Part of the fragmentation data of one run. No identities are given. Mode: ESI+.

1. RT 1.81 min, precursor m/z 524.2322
423.0295 15
411.1468 17
396.0619 14
392.1784 22
369.9555 18
356.9974 14
339.9643 14
283.1209 14
279.0810 19
277.1494 23
265.2091 15
264.8757 14
251.0838 32
249.1396 31
230.0599 15
185.0327 15
164.9074 31
157.0391 17
136.0463 100
134.0386 14
133.0292 15
86.0587 22

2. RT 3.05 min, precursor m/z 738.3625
738.3575 100
721.3485 11
720.3499 18
692.3466 7
643.3466 9
609.3324 7
592.2975 5
567.2977 5
535.2628 5
505.7982 5
469.8008 5
465.6776 5
419.7199 5
387.2217 6
386.7173 6
383.1445 5
332.1072 5
261.1003 6
199.0389 6
155.0570 5
138.0251 5
125.9951 5

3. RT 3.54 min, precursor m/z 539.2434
277.0953 8
264.1276 13
263.1625 9
263.1208 100
249.1085 19
236.0939 7
231.0938 14
225.1067 8
220.0715 9
211.0897 7
209.0667 7
204.0845 9
195.0926 8
177.0832 9
130.0608 7
120.0483 22
110.0366 16
105.9405 8
102.0170 8
99.0105 7
84.0047 9
71.0843 8

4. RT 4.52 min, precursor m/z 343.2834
302.8733 13
241.2166 13
240.2146 100
195.0733 11
189.0201 12
183.1479 15
176.0925 8
175.0808 13
163.0509 8
161.0538 8
154.9731 10
136.9063 12
133.0347 12
128.0436 11
123.0509 14
120.0475 14
119.8733 8
117.0425 11
109.0684 14
97.9587 10
95.0498 19
46.0513 14

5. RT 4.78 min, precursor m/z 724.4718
603.1266 4
585.5058 4
439.1854 5
438.1873 26
438.1254 4
437.7863 4
437.2430 10
437.1844 100
436.0535 4
362.2555 4
361.1416 4
346.7354 4
310.2534 8
297.1912 4
288.2795 4
288.0939 4
284.9508 4
223.9908 4
184.0494 5
158.0100 4
150.9671 3
81.0283 5

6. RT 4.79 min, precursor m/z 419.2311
419.2323 100
403.2955 9
385.1475 10
343.9791 8
337.0858 13
308.7588 8
299.0584 13
268.1149 7
253.0993 7
247.1285 9
245.8893 10
245.0767 8
221.1581 10
220.0124 9
213.0758 8
204.1342 11
176.0369 9
165.0907 8
150.0376 10
149.9986 9
144.9953 8
123.0419 8

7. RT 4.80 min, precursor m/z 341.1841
288.1882 10
267.0943 14
245.2475 13
244.2584 12
239.0232 8
225.0840 6
190.0737 6
186.8475 18
164.0907 25
163.0866 100
163.0481 12
162.0823 10
149.0295 47
147.0537 28
134.9726 14
112.0540 14
109.1201 14
107.0404 12
107.0167 25
105.9466 10
98.9451 11
91.0212 18

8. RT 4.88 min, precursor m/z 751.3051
695.4947 10
694.7714 11
654.9896 10
617.3234 11
594.9817 11
552.3086 10
453.9767 10
447.2584 11
438.1876 24
437.1845 100
339.2723 13
337.0922 38
319.9108 10
314.9838 13
312.7719 13
295.1316 10
219.0345 10
200.1177 14
185.0539 13
184.0484 14
175.0229 13
157.0717 11

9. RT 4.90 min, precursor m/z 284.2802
284.2799 5
271.1379 4
270.2580 4
269.2518 6
268.2474 100
267.2692 4
242.2523 4
239.2569 5
233.1429 4
212.1424 5
208.9258 6
173.0320 5
171.0136 5
168.9579 7
150.0011 4
149.0262 4
143.0220 4
103.0277 5
100.0403 30
97.0279 5
96.0470 6
86.0203 12

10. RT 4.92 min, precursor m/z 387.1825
385.3741 10
333.1338 10
331.1215 29
325.1486 9
275.0502 21
255.1088 9
231.0574 11
228.2091 10
225.0186 9
198.8373 9
180.9967 12
175.9970 11
174.9907 100
166.0297 12
157.8976 9
128.0324 10
105.0337 10
99.0066 13
98.9512 12
91.0294 9
87.9498 9
82.9045 11

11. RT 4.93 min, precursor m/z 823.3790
707.3777 7
688.8057 7
671.1396 7
565.9167 7
451.3206 6
439.1927 7
438.1889 38
437.1851 100
436.9383 8
436.2529 7
413.3142 8
409.1564 7
351.9860 6
244.0940 7
211.0060 6
207.9787 6
198.1118 9
197.1057 8
184.0832 7
184.0502 11
136.0421 6
129.0717 6

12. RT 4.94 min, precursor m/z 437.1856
437.1847 100
352.7659 6
340.2104 7
339.6753 7
331.1086 6
326.1783 7
324.1385 6
321.1068 8
303.1043 12
283.1549 6
269.0991 7
240.9360 7
237.1276 6
229.0658 7
202.0886 7
201.0721 6
194.0665 6
170.0245 7
157.0318 7
154.9830 13
136.0537 11
134.9728 8

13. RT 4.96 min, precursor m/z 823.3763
676.9873 11
602.3508 10
439.1951 21
438.1811 42
437.1853 100
409.1900 15
388.1069 10
362.4463 12
353.2253 10
338.9355 12
307.2240 10
303.0993 11
284.1762 12
245.2104 10
200.1290 10
184.0510 28
174.1061 11
137.0482 11
125.1085 13
124.9662 11
120.0496 12
104.0131 12

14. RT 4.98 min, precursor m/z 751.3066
564.1866 4
545.1924 3
521.3633 3
509.2647 3
439.1931 12
438.1854 28
437.1840 100
433.8392 4
431.2014 3
372.2227 3
362.2529 3
338.2353 4
337.0946 9
336.0955 3
265.9478 3
257.9839 3
243.0666 3
243.0047 3
184.0526 7
135.0488 3
134.0271 3
132.0730 6

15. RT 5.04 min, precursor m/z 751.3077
587.3074 3
453.1552 4
440.9059 3
439.1882 7
438.1891 31
437.1859 100
399.1392 3
392.2662 3
363.2686 3
361.2539 4
338.0981 6
337.0917 20
280.8517 3
266.2340 3
242.8845 3
201.1009 3
185.0527 4
184.0493 6
176.9301 3
173.0585 3
165.8968 3
129.0854 3

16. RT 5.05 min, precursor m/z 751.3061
747.6151 3
578.5043 3
565.1182 3
548.2193 3
439.1935 7
439.1271 4
438.1896 44
437.1854 100
434.0926 4
361.2213 3
338.2463 4
338.1712 4
338.0959 12
337.0916 28
326.3077 3
290.2612 3
233.1401 3
192.2153 4
184.0508 6
156.9621 4
124.0898 4
94.0482 4

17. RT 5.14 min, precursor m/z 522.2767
384.2718 15
383.2598 31
350.2611 15
339.2594 22
338.2639 18
338.0941 12
337.2588 100
247.9200 11
221.7410 13
195.0926 11
184.0495 24
173.1079 12
168.0031 12
148.0956 14
143.0815 13
128.9777 12
117.0424 12
116.9843 10
109.0684 12
97.0631 11
88.0020 12
87.0568 12

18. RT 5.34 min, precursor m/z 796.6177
623.0713 8
572.1669 8
525.2748 8
510.2662 9
465.1936 8
437.1829 15
427.0713 8
383.1673 7
380.0770 8
265.2386 8
224.2379 10
194.9808 8
185.0542 13
184.0800 8
184.0505 100
146.9509 8
134.9751 8
120.9336 8
120.0627 8
117.9455 9
104.0760 10
63.0460 9

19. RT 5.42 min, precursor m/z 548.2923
487.2186 25
377.3783 14
364.2868 23
363.2740 30
340.2785 23
339.2738 30
339.2066 14
242.0265 14
207.9771 100
190.9355 15
184.0491 73
145.0696 17
141.1213 17
124.9695 20
121.0692 20
120.9371 23
112.8427 18
112.0898 14
97.0631 14
95.0485 24
93.0326 45
81.0068 14

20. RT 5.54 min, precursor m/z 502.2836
460.2458 17
459.2397 100
448.9923 11
441.2340 18
419.1872 8
379.2691 23
362.2566 8
361.2475 8
340.2766 9
339.2755 48
339.1442 9
308.0294 9
304.9249 10
194.9808 22
176.9740 8
147.0473 9
136.9016 9
134.9704 8
123.0817 8
120.9329 12
111.0816 8
97.0592 9

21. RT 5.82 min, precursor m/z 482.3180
480.5411 24
480.5015 14
342.2953 16
341.3332 15
341.2950 100
337.1013 17
310.2941 31
285.2741 14
277.1454 13
219.1700 13
191.1142 14
189.0474 14
165.0678 13
147.0908 15
140.0746 15
125.0085 15
123.0817 28
111.0837 27
98.9452 13
97.0268 14
95.0498 28
82.0340 13

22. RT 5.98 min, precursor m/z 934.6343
931.5087 35
809.5844 22
750.4209 31
749.4191 30
731.4111 36
693.3461 33
638.2899 36
637.2895 100
620.3036 32
619.2791 22
583.3729 35
581.2412 49
527.2941 77
499.9323 22
472.2319 40
471.2235 42
415.1660 28
366.1345 23
259.1510 63
218.9051 24
214.7888 24
184.0496 33

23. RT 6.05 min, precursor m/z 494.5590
494.5602 100
488.8820 8
481.4686 7
448.4115 9
426.4186 8
337.0936 10
321.3208 7
313.2716 8
298.2206 8
274.0365 8
271.2936 11
270.3050 7
270.2681 7
258.2751 10
244.2483 10
242.2659 13
220.1572 8
184.0496 19
183.0892 7
140.0417 9
134.9728 9
113.0985 9

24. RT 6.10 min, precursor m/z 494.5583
494.5578 100
449.3380 6
392.4468 5
339.2761 5
321.2245 6
313.2574 6
313.1836 7
289.2865 6
271.1447 6
270.3010 14
244.2712 6
242.2618 8
201.0753 6
192.1131 5
184.0536 6
176.0371 8
169.0175 7
144.0704 8
141.0553 6
125.0263 5
104.0659 7
100.0760 6

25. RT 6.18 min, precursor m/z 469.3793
469.3774 100
467.5313 68
466.5269 97
462.7745 9
460.0288 8
453.3292 9
393.9331 8
392.2855 9
305.1508 8
298.2938 8
286.2883 8
233.1705 10
225.0605 9
222.1055 10
197.0416 8
181.0958 8
151.0551 9
140.9066 8
137.1018 9
137.0669 8
119.0518 10
102.0170 8

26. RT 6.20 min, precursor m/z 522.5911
522.5909 100
519.3597 4
516.2068 5
377.2455 5
365.1615 6
353.2928 7
350.3544 5
341.1426 5
339.2725 6
338.0981 5
278.1135 5
270.2973 6
266.1850 5
264.2521 12
244.2401 5
241.1059 5
228.9546 5
212.0499 5
210.0916 5
184.0617 5
155.9822 5
86.0577 6

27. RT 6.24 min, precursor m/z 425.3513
425.3512 100
408.3621 8
311.2760 14
281.1113 8
270.2640 7
252.2242 8
251.1298 8
236.1093 9
229.1622 8
224.1160 10
199.1374 9
192.8995 9
192.1161 10
192.0114 10
185.1312 8
184.0538 7
180.9673 7
133.0416 8
122.0757 8
117.0468 7
105.0745 7
97.0651 8

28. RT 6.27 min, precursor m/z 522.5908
522.5915 100
520.3876 5
510.1271 5
480.2173 4
344.1748 4
327.1887 20
296.1332 4
283.1603 6
282.2671 4
277.1288 4
270.2969 7
268.2486 4
250.1203 8
232.1088 4
216.1751 4
188.0863 4
177.0894 10
171.0059 4
133.0561 25
98.0394 5
97.0643 5
89.0227 7

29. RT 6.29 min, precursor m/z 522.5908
522.5906 100
520.6783 4
520.3937 9
404.2863 4
343.2090 4
327.1880 8
270.2958 13
257.2475 5
221.1256 5
195.0925 5
191.0811 8
187.2337 6
184.0526 4
177.0858 11
163.0797 4
145.0695 5
133.0574 14
123.0816 5
117.0617 4
104.0719 8
101.0331 6
47.9168 4

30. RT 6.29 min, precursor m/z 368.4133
368.4137 100
358.0765 10
324.3638 11
324.3148 11
218.0410 9
212.1163 11
196.0964 9
184.0480 9
163.0939 11
156.0515 9
150.1131 9
143.0529 9
139.0807 11
134.0709 9
117.0381 9
111.0103 11
109.0703 10
105.0377 12
96.0586 9
96.0431 8
93.0344 11
91.0161 8

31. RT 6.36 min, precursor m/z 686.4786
449.7883 6
437.2922 7
326.1516 19
325.1502 39
308.1352 20
307.1395 10
290.1201 7
271.1050 7
270.0853 6
269.0851 38
253.0854 8
252.0775 27
251.3131 7
251.0725 100
233.0637 35
223.0733 9
206.0732 8
205.0656 33
189.0646 9
187.0497 10
184.0482 18
161.0990 7

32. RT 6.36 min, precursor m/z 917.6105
749.4282 23
726.5556 16
694.3558 24
693.3635 27
676.3500 17
675.3496 35
638.2909 18
637.2939 50
619.2765 27
583.3549 16
582.2378 34
581.2356 49
563.2234 24
528.2891 27
527.2924 84
472.2316 18
471.2306 100
441.2786 16
416.1774 17
415.1654 41
259.1499 27
123.0860 16

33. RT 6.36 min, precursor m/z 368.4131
368.4127 100
366.0504 3
344.3183 6
339.2793 4
325.3060 9
324.3077 10
312.3182 5
311.1142 6
268.2776 5
212.9829 6
195.1008 9
183.0593 8
161.1015 5
161.0662 7
147.0833 8
135.0907 7
109.0682 7
109.0536 4
98.0570 8

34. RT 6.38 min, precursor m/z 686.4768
381.2115 7
326.1516 7
325.1511 37
308.1322 22
307.1451 6
290.1295 7
271.0886 14
270.0859 12
269.0846 68
262.1283 9
253.0794 6
252.0745 17
251.0738 100
234.0703 6
233.0611 17
223.0735 17
205.0630 14
189.0669 9
187.0521 13
184.0528 11
161.0703 9
131.0694 7

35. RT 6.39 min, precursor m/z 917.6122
732.4196 32
731.4052 33
694.3649 20
693.3589 32
675.3455 48
639.4293 24
638.2983 25
637.3002 70
620.2928 33
619.2905 21
583.3600 48
581.2280 100
563.2233 56
529.3021 20
528.3004 81
527.3848 17
527.2952 90
472.2344 31
471.2292 84
415.1675 79
381.3309 18
259.1555 36

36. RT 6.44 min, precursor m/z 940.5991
940.5958 100
794.5909 12
766.5725 12
752.4394 9
744.6045 9
725.5596 16
695.3699 23
640.2980 11
638.3116 10
547.3125 10
533.3251 10
529.2880 9
523.5903 14
522.5914 24
472.2356 9
459.2514 10
407.1582 15
376.6669 9
366.1333 10
271.2956 9
146.9559 10
117.0534 9

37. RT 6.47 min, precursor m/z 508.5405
508.5387 100
384.8400 5
368.6879 5
340.3391 5
326.3473 5
285.2734 5
284.2776 11
277.1654 6
256.2789 5
256.2525 12
240.1499 5
236.2163 5
228.0891 5
194.1720 5
183.0139 4
163.0865 5
142.9116 5
129.0379 5
116.0743 5
102.0532 5
97.0280 4
96.0413 6

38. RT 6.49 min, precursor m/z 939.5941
939.5922 100
733.4039 8
732.4313 7
732.3855 7
731.4102 9
694.3633 15
693.3560 9
638.2996 10
637.2954 7
620.2855 10
582.2265 7
581.2240 9
564.2297 16
529.2874 7
528.3008 20
527.2985 11
522.5938 22
472.2367 14
471.2265 14
417.1799 7
415.1621 13
217.0998 7

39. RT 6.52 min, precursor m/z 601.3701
421.2291 13
337.1885 13
332.1949 14
323.1678 45
298.2977 15
268.1088 21
267.1078 16
267.0713 20
263.1093 14
228.0621 16
225.0561 100
223.0765 24
219.1483 21
208.0484 13
197.0604 30
179.0450 20
175.1072 14
164.0910 18
151.0454 21
137.0250 14
133.0325 14
119.0526 20

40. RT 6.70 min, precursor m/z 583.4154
422.2586 6
421.2469 6
288.2256 5
281.1191 7
253.1216 8
234.1002 6
233.8569 5
227.0659 11
226.0570 14
225.0564 100
211.0391 19
208.0442 6
207.0439 15
197.0580 20
193.0203 6
189.0284 7
179.0462 14
165.0244 7
161.0337 13
152.0488 5
151.0497 9
112.0477 6

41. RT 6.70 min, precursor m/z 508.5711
508.5690 100
506.5663 5
506.4831 5
464.5078 7
395.2259 7
326.3204 6
325.2776 6
315.0755 5
284.3127 7
284.2798 13
266.1220 7
256.2809 6
256.2440 32
249.1173 7
248.1089 13
244.7591 6
242.7973 6
197.0610 5
184.2128 5
142.9114 8
97.0671 6
75.9699 6

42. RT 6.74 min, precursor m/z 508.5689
508.5711 100
506.5523 6
506.5145 5
322.1871 6
284.2842 9
270.2969 5
266.1212 24
256.2820 6
256.2455 10
254.2665 5
248.1094 36
230.1016 8
221.0991 6
220.1128 11
202.1003 41
174.1011 5
159.0876 8
121.0689 8
97.0612 7
89.0686 5
88.0375 6
60.0006 5

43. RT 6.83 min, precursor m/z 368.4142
368.4132 100
331.2029 8
299.2515 6
284.2770 7
227.2072 7
213.0965 7
205.1699 8
203.1699 6
187.1660 6
176.1296 8
175.1257 11
173.1107 7
147.0878 7
133.0683 8
126.0468 7
121.0694 8
111.0482 8
109.0663 7
105.0298 7
95.0518 7
93.0327 11
88.0375 6

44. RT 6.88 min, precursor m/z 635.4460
635.4444 100
633.4316 53
601.7175 6
525.3286 11
524.3253 17
523.3154 21
522.3084 10
521.3015 28
411.1841 21
409.1715 13
393.1840 11
365.2036 7
268.2763 6
243.0576 10
230.1266 7
225.0568 22
199.0030 7
197.0605 11
151.0475 8
131.0789 7
115.0824 8
111.0482 6

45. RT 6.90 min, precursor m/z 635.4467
635.4446 100
633.4351 46
621.6736 8
523.4547 8
523.3167 24
522.3159 8
521.3023 23
508.5350 9
495.4270 8
409.1751 9
268.2880 8
242.0527 14
225.0533 26
197.0606 8
195.0446 9
181.9880 8
181.0611 8
179.0867 8
174.0643 8
170.0688 8
133.0340 8
124.0610 8

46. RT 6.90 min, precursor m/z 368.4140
368.4147 100
360.8249 7
348.1329 6
325.3175 6
256.1899 8
241.1122 8
195.0957 6
184.1940 7
177.1470 7
161.1019 7
160.9985 6
155.9277 6
145.0722 7
123.0885 6
121.0650 8
119.0509 7
119.0323 6
114.0416 6
105.0379 5
103.0219 5
86.9419 6
85.0644 6

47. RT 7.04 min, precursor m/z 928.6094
928.6089 100
925.6517 14
848.6409 29
735.5096 14
725.5450 13
565.3773 14
563.3276 14
522.5792 11
520.3614 18
519.3451 22
494.5502 12
450.2089 13
437.1595 12
432.1926 14
407.2054 11
395.2317 11
391.1816 25
390.1789 54
344.1717 14
266.0906 12
184.0452 23
183.8996 13

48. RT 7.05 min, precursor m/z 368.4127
368.4134 100
366.3927 10
331.3071 6
324.3184 9
312.3040 7
310.3047 5
292.2013 6
267.2722 5
256.2465 11
228.2118 7
213.0931 6
200.1795 10
191.1579 5
184.8636 6
157.0291 4
149.1037 5
145.0719 5
144.1202 6
132.0478 6
122.0227 7
109.0661 6
102.0550 10

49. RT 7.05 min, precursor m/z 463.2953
463.2936 100
461.3634 15
461.2909 12
442.3650 14
434.9993 12
397.7253 12
352.1823 10
351.3055 12
351.1640 17
298.2646 13
250.0845 11
244.1589 13
227.1738 11
214.2357 35
199.1259 13
173.0423 12
154.0337 14
147.0857 17
137.0387 11
113.0180 14
109.0266 16
98.9510 13

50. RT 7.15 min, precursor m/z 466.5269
466.5258 100
464.7992 3
464.4307 3
464.2979 3
415.1308 3
370.1280 2
271.2518 3
244.2897 3
244.2457 2
243.2467 2
242.2655 6
226.2329 2
216.2422 2
214.2326 3
214.1220 3
199.1065 2
179.0785 2
171.0007 2
135.1183 2
113.0287 2
86.8750 2
85.0618 4

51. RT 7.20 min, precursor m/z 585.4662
585.4684 100
583.4628 6
583.3713 6
572.2156 6
429.2647 6
324.2035 5
282.1594 5
281.1718 6
253.0621 6
239.1438 6
212.7834 6
209.0873 5
209.0500 5
205.0733 5
178.1515 5
169.0566 5
159.0543 6
155.1194 6
135.0886 7
133.0785 5
127.0445 6
100.0802 6

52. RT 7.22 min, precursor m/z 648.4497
648.4494 100
646.4185 8
646.2990 7
645.2993 8
537.3256 7
536.4050 4
536.3247 13
535.3208 42
534.8218 3
518.3110 6
517.3116 16
423.1863 18
405.1822 6
324.2815 5
311.0594 5
280.1022 4
264.1049 7
262.0908 3
244.0815 4
220.0754 4
192.1114 4
189.0677 4

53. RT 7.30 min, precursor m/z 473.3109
471.3805 9
470.3236 22
417.2476 13
414.2569 10
371.1543 9
362.1867 44
361.1819 100
360.7229 11
307.1144 12
306.1173 16
305.1183 43
249.0482 17
189.0613 9
174.0643 9
173.0149 16
172.0451 9
171.0400 23
153.0284 10
135.0164 9
97.0613 9
60.9800 10
60.9319 13

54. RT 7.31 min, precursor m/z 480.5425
480.5446 100
478.5259 5
478.4290 5
465.5030 5
464.5036 5
447.3768 5
429.8948 5
422.4543 5
338.2848 5
257.2844 5
254.2670 6
242.2673 5
240.0982 5
233.0249 5
228.2111 8
228.0922 5
194.0979 7
163.1272 6
158.0727 5
148.0861 5
128.0820 5
97.0261 4

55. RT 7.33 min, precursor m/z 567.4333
565.5016 10
565.4398 12
521.5737 18
520.5746 10
457.2831 11
328.3294 14
310.2956 32
283.2714 12
282.2623 28
268.9633 10
267.1189 15
266.1239 85
249.1138 15
248.1094 100
230.0955 14
221.0945 13
220.1197 12
202.0995 29
177.0807 10
175.0842 24
133.0561 17
91.0163 11

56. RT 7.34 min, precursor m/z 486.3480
486.3489 100
483.5272 14
482.5855 11
417.2381 13
404.1945 12
377.1950 14
375.2257 16
374.2189 87
362.1813 11
361.1819 21
306.1092 10
262.0950 11
249.0859 14
240.1034 14
194.1025 12
185.0528 18
162.9670 11
159.0916 11
143.0530 12
133.0553 12
119.0321 10
109.0309 10

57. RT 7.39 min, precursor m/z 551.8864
549.4454 46
549.1638 40
534.5524 43
508.5383 100
494.5679 69
437.3203 41
378.4120 47
368.3896 41
355.0657 42
177.0828 42
166.0603 69
165.0881 41
155.0697 46
153.0482 48
146.0675 45
144.0464 42
139.1229 48
133.0582 40
131.0558 46
130.9762 44
99.0797 42
89.0228 85

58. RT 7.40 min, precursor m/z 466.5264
466.5259 100
464.5193 12
451.4300 8
448.4655 6
432.4202 7
382.3824 6
362.1962 6
362.0146 7
345.3003 6
338.1342 6
287.1631 7
270.2644 6
254.2677 6
242.2274 8
214.2299 8
185.8677 7
180.1149 8
176.0844 7
176.0396 8
149.0892 7
133.8592 8
133.0529 7

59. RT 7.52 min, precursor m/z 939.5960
939.5971 100
935.7195 11
934.6198 12
806.5750 11
694.3783 11
693.3691 19
638.3074 13
637.2968 19
581.2373 14
537.7004 12
529.2978 13
528.2980 20
527.2943 15
494.5632 19
485.5346 11
472.2411 18
471.2283 13
444.1927 11
280.1140 11
278.1750 18
276.1242 13
184.0500 15

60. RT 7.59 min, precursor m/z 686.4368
686.4382 100
684.5394 10
627.4509 10
554.3451 13
553.3260 14
497.2402 10
492.3296 12
429.0919 20
362.1853 11
359.0158 15
354.1976 12
309.1353 10
289.2459 14
243.2685 10
242.3005 10
231.0804 12
227.0632 10
184.0470 11
167.0293 10
153.0607 13
134.0618 13
118.0558 11

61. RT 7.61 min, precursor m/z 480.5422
480.5410 100
464.5292 15
456.2329 16
435.4643 15
432.3998 19
393.8144 14
392.1828 15
376.8592 16
340.2774 21
337.0933 18
335.8170 15
325.9125 17
298.9692 15
254.2711 17
249.1267 14
243.2622 15
202.2271 12
195.9517 13
184.0480 20
175.0097 14
140.0471 13
138.8160 16

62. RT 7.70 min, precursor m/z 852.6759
852.6790 16
807.9820 10
794.5964 7
790.5777 7
781.5704 14
714.3835 7
577.5438 7
576.5252 7
575.5095 10
545.4521 7
446.8416 7
410.8477 8
366.1224 7
360.8314 8
289.9829 9
287.9821 7
286.9777 8
185.0520 17
184.0488 100
109.0702 9
97.0277 8
86.0594 7

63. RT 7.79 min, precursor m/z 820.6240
817.6877 9
758.5311 8
688.3887 10
604.7099 8
599.4857 8
595.6514 8
565.7326 11
562.4182 8
558.7375 9
550.1060 9
472.8877 12
452.0602 8
363.3630 8
340.2839 8
339.0931 9
316.8922 12
310.2002 8
198.9439 11
184.0491 100
173.1342 8
146.9589 20
134.9636 14

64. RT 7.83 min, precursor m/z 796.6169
796.6094 12
794.6094 14
652.5810 12
635.6895 12
608.7941 14
602.2489 14
582.9070 12
581.8948 13
570.8796 14
556.9160 12
540.8853 13
456.2377 12
450.8524 12
267.1299 12
244.8154 16
235.1145 15
219.1584 15
215.1125 13
185.0546 27
184.0512 100
157.0594 14
138.0254 14

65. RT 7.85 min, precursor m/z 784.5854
784.5824 21
782.5363 13
781.6061 11
715.6928 11
677.7638 13
649.6133 10
645.8340 13
635.7478 13
599.4857 16
484.7720 12
420.0644 14
401.6569 13
389.2869 14
338.0892 12
325.1775 10
200.1376 12
185.1287 15
185.0541 20
184.0492 100
113.0436 13
104.0700 15
95.9458 13

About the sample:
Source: Homo sapiens
MS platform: maXis
This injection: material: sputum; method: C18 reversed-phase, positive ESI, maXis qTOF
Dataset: Cross Sectional CF Sputum Samples
